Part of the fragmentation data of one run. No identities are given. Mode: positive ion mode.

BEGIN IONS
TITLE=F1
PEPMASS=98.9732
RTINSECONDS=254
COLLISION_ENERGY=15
72.7546 100
83.3160 37
84.6124 63
END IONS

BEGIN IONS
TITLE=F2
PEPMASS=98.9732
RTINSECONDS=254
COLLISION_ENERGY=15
73.0755 73
84.5752 100
END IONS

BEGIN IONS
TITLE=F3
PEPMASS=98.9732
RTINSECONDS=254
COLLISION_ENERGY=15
55.7253 100
57.6492 18
60.9631 25
62.6052 22
67.5308 44
73.9701 26
78.4108 17
END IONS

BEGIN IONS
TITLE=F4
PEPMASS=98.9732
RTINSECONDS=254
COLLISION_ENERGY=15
51.5035 53
54.4480 68
60.0220 100
97.4182 79
END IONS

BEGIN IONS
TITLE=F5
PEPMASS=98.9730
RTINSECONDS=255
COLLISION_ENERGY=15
50.8972 17
57.7141 100
74.9237 65
94.1055 62
END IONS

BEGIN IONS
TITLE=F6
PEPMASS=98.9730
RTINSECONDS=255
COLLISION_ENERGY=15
59.7947 57
85.1322 100
END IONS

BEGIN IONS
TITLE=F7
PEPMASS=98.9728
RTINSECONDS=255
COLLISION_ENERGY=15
59.2839 100
70.2780 38
74.8637 16
77.7099 57
END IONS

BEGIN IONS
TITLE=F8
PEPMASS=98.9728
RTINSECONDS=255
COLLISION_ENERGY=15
93.6121 100
END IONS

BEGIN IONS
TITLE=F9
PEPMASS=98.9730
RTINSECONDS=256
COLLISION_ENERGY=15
54.8830 45
60.7661 35
89.3576 52
97.0820 100
END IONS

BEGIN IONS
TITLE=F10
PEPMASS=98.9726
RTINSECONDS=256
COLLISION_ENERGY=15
52.9883 41
70.2414 35
70.8970 49
77.6384 100
77.7111 85
END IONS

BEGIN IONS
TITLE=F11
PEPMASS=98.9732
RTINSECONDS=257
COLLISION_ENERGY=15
62.1223 72
62.8910 27
72.3853 100
76.0568 40
84.1186 40
END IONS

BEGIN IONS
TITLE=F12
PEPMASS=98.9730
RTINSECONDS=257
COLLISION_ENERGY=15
50.6483 63
52.9269 100
65.1827 71
65.6729 28
66.1159 23
71.3903 23
96.5724 65
END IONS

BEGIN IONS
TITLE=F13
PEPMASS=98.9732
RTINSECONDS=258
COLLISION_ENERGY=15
67.5701 90
71.2538 100
END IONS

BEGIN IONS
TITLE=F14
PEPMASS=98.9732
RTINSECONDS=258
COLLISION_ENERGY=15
54.9597 23
70.4814 21
74.5971 65
80.9230 48
88.3570 20
93.8555 100
END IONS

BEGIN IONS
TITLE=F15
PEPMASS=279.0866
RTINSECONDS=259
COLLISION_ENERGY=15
77.0380 9
122.9939 12
125.8867 10
129.0663 12
134.8973 4
141.0694 18
152.0575 12
170.0218 15
171.0295 10
171.0348 15
173.0489 14
180.8147 13
185.1562 4
199.0226 5
201.0344 19
201.0421 100
201.9688 11
202.0383 15
206.9377 5
217.0407 4
222.8581 4
223.9471 7
254.8720 6
255.0581 7
279.0864 77
END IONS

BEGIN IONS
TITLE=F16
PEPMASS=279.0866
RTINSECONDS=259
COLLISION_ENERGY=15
77.0372 11
95.0031 3
129.0664 4
133.0186 3
152.0575 3
154.0709 8
154.9321 13
164.0703 4
171.0312 14
174.0479 5
175.0222 4
191.0808 4
199.0227 3
201.0394 100
201.1880 3
202.0440 4
240.9843 3
279.0867 56
END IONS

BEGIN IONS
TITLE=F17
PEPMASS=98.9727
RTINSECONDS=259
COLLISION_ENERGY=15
53.0073 28
59.2727 100
62.0480 95
72.2078 72
END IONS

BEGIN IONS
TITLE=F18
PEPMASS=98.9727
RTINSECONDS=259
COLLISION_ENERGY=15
58.0683 67
66.0655 100
71.7500 59
END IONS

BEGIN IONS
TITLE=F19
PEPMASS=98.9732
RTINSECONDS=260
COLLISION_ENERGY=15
61.7746 62
62.8841 29
69.0963 100
72.4144 46
75.2917 56
88.3037 33
95.7986 28
END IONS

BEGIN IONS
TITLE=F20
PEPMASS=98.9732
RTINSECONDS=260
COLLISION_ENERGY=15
68.9758 50
76.8397 100
END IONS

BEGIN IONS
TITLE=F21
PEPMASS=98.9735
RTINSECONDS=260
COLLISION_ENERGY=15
58.4678 100
72.5869 64
75.8831 47
94.1629 25
END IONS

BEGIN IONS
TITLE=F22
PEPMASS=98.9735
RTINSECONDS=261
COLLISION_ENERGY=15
50.0474 35
83.7252 35
95.4310 100
END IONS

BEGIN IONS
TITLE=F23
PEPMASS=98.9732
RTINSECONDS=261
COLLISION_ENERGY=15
53.2505 60
54.2301 94
67.3265 26
75.5378 40
76.1335 77
79.5840 47
81.5234 100
85.6642 38
END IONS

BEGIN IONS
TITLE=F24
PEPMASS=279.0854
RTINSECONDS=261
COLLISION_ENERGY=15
128.0600 10
129.0702 5
139.0570 10
152.0588 8
153.0521 3
153.0688 6
154.0710 9
154.0762 6
158.0945 4
169.1765 5
171.0292 9
171.1640 3
172.0393 4
173.0387 5
174.0491 6
198.9720 7
198.9791 5
201.0419 100
202.0476 3
216.0366 5
219.1443 5
220.9973 5
279.0865 44
END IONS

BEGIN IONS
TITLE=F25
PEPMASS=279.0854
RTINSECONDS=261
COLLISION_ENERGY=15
77.0369 9
98.9732 7
133.0165 5
148.0366 13
171.0292 4
173.0444 10
183.0309 4
201.0417 100
202.0444 6
216.9014 5
219.0539 3
246.2987 6
274.1849 3
279.0855 93
END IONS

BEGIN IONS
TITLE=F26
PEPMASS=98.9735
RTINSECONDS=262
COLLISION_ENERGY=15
52.0172 100
68.9718 92
85.0694 38
94.8904 88
END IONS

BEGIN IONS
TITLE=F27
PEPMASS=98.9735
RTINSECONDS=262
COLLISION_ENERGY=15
69.7300 100
END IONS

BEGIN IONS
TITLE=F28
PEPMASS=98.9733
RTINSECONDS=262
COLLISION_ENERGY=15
64.1941 52
64.2789 50
66.2194 38
69.8569 28
72.3750 69
73.7114 100
80.4726 92
END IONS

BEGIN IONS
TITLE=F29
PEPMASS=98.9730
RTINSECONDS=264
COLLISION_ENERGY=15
53.0246 100
59.1340 77
62.1478 89
76.7017 96
END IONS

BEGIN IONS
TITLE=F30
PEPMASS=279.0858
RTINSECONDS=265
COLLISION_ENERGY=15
68.0865 10
98.0449 6
133.0166 5
141.0658 9
152.9141 4
160.1760 20
171.0307 8
172.0419 5
173.0463 8
183.0315 4
187.9056 5
199.0239 3
201.0422 100
202.0418 3
237.1517 4
248.9813 3
267.9919 5
279.0860 21
END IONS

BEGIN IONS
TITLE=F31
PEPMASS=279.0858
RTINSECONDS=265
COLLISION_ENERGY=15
95.0011 5
110.9749 3
128.0588 8
154.0709 4
171.0333 9
173.0491 7
174.0493 7
183.0285 3
200.1708 3
201.0413 100
202.0449 13
203.0535 5
218.9424 3
242.9574 5
264.2823 10
276.8476 6
279.0839 24
END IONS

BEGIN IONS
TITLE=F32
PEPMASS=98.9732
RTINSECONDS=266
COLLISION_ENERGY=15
50.9050 15
53.9006 18
69.0672 100
95.0043 22
END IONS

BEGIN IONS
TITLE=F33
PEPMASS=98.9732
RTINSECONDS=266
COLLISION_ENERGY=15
65.8748 100
68.4185 56
END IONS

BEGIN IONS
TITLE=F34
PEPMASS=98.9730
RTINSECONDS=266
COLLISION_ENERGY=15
51.2351 94
53.4123 33
61.9362 62
64.0976 47
71.2051 100
79.7531 75
89.1678 87
93.8300 37
END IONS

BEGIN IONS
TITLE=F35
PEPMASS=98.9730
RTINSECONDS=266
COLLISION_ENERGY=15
84.0354 100
END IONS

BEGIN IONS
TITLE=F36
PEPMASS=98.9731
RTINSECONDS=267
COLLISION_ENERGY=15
58.9384 22
67.6194 31
70.5115 26
80.1512 100
94.2921 26
END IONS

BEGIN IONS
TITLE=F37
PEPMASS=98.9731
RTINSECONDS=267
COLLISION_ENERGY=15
59.5330 94
85.1205 100
END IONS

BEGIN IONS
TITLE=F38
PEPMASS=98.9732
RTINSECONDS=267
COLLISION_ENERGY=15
50.5029 88
65.7532 67
68.9111 52
70.4557 100
75.7514 83
END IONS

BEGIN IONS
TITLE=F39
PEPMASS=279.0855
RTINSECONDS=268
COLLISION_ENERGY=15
115.0509 13
125.8823 13
152.0160 6
154.0764 11
173.0393 4
178.9329 6
201.0415 100
201.1895 4
202.0407 10
202.0476 5
210.8845 11
224.0989 4
240.7401 11
276.1957 5
276.2230 11
279.0857 78
END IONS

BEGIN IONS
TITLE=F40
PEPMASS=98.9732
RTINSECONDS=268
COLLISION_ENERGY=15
75.1398 100
END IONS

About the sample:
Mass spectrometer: Waters SYNAPT G2-S
